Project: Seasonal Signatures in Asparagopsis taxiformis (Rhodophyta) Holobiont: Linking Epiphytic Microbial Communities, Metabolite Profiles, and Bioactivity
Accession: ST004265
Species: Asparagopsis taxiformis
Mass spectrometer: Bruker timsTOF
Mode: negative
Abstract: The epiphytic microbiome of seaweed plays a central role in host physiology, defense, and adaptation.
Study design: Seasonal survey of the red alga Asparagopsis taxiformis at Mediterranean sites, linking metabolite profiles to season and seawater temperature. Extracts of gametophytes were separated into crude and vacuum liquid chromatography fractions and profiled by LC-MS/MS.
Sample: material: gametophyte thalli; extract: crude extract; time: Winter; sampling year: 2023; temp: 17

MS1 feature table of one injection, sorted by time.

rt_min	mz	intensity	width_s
5.34	221.0677	3.0e3	31
5.36	446.6472	2.7e3	7
5.36	194.9058	1.2e3	9
5.38	450.6433	3.2e3	7
5.38	162.8409	1.5e3	8
5.38	270.9428	1.4e3	30
5.41	498.1271	2.4e3	8
5.41	546.1127	1.9e3	8
5.41	301.0525	1.9e3	23
5.43	502.6644	3.1e3	5
5.43	309.1715	2.9e3	13
5.43	480.1750	2.6e3	8
5.43	351.2184	2.5e3	11
5.43	500.1247	2.5e3	8
5.45	310.7705	2.5e3	6
5.45	312.7688	2.0e3	6
5.47	355.1510	3.8e3	5
5.47	461.1150	2.6e3	5
5.47	208.0783	1.8e3	12
5.50	462.6695	2.2e3	5
5.53	182.9890	1.6e3	35
5.55	263.1660	3.2e3	9
5.55	365.2338	1.7e3	16
5.55	277.1816	1.7e3	4
5.59	194.9064	1.5e3	9
5.62	162.9604	2.8e3	159
5.62	350.8708	2.5e3	146
5.62	305.1760	1.3e3	6
5.64	440.8611	3.2e3	114
5.64	574.5488	2.4e3	7
5.64	506.8333	2.2e3	92
5.64	184.8230	1.5e3	7
5.66	572.5517	2.2e3	6
5.66	180.8272	1.3e3	12
5.68	393.1670	2.8e3	7
5.70	446.6387	2.5e3	5
5.70	442.6425	1.9e3	4
5.72	444.6401	3.0e3	8
5.72	618.4925	1.2e3	13
5.75	291.8966	1.2e3	15
5.77	194.9061	1.4e3	21
5.77	620.4881	1.2e3	8
5.79	313.1206	3.0e3	6
5.79	456.8354	1.5e3	34
5.80	335.2235	2.8e3	7
5.80	204.9709	1.4e3	26
5.80	116.9509	1.2e3	7
5.82	500.8157	1.6e3	30
5.82	431.0482	1.4e3	4
5.84	265.1812	2.1e3	7
5.86	246.9305	1.8e3	34
5.87	100.9858	3.0e3	150
5.87	352.8646	1.4e3	13
5.89	140.9784	3.2e3	186
5.89	229.0548	2.8e3	4
5.89	259.1348	1.5e3	4
5.93	315.1973	2.1e3	5
5.93	166.9577	1.9e3	79
5.95	165.1283	2.0e3	7
5.95	117.9288	1.7e3	43
5.97	244.9062	2.8e3	88
5.97	310.9357	1.2e3	13
5.99	138.9408	1.6e3	7
5.99	291.8966	1.3e3	14
6.01	267.1972	3.2e3	9
6.09	335.2231	1.4e3	9
6.12	209.1552	2.8e3	7
6.14	328.7462	3.0e3	7
6.14	265.1811	2.4e3	11
6.17	180.8272	3.2e3	17
6.17	184.8231	2.7e3	18
6.20	442.6583	3.2e3	7
6.23	438.6625	2.5e3	7
6.23	660.4823	2.0e3	7
6.23	608.4996	1.9e3	7
6.26	222.8180	3.8e3	8
6.26	492.5945	3.8e3	9
6.26	268.8063	2.1e3	8
6.26	224.8155	1.8e3	7
6.26	220.8200	1.6e3	7
6.28	197.1188	2.4e3	6
6.34	520.5531	3.8e3	6
6.34	269.2127	2.6e3	13
6.34	223.0281	1.9e3	4
6.38	310.8783	2.5e3	137
6.38	506.8334	1.9e3	19
6.38	144.9757	1.6e3	17
6.39	352.8647	1.3e3	6
6.39	434.8456	1.3e3	15
6.41	359.8168	1.3e3	4
6.43	222.9154	2.6e3	22
6.46	549.5632	2.3e3	4
6.46	551.5599	1.8e3	4
6.46	335.2236	1.4e3	15
6.46	288.8882	1.3e3	10
6.48	267.1971	2.8e3	10
6.48	328.8805	2.3e3	19
6.50	293.2127	2.4e3	12
6.50	166.9577	1.6e3	69
6.51	276.7997	1.4e3	13
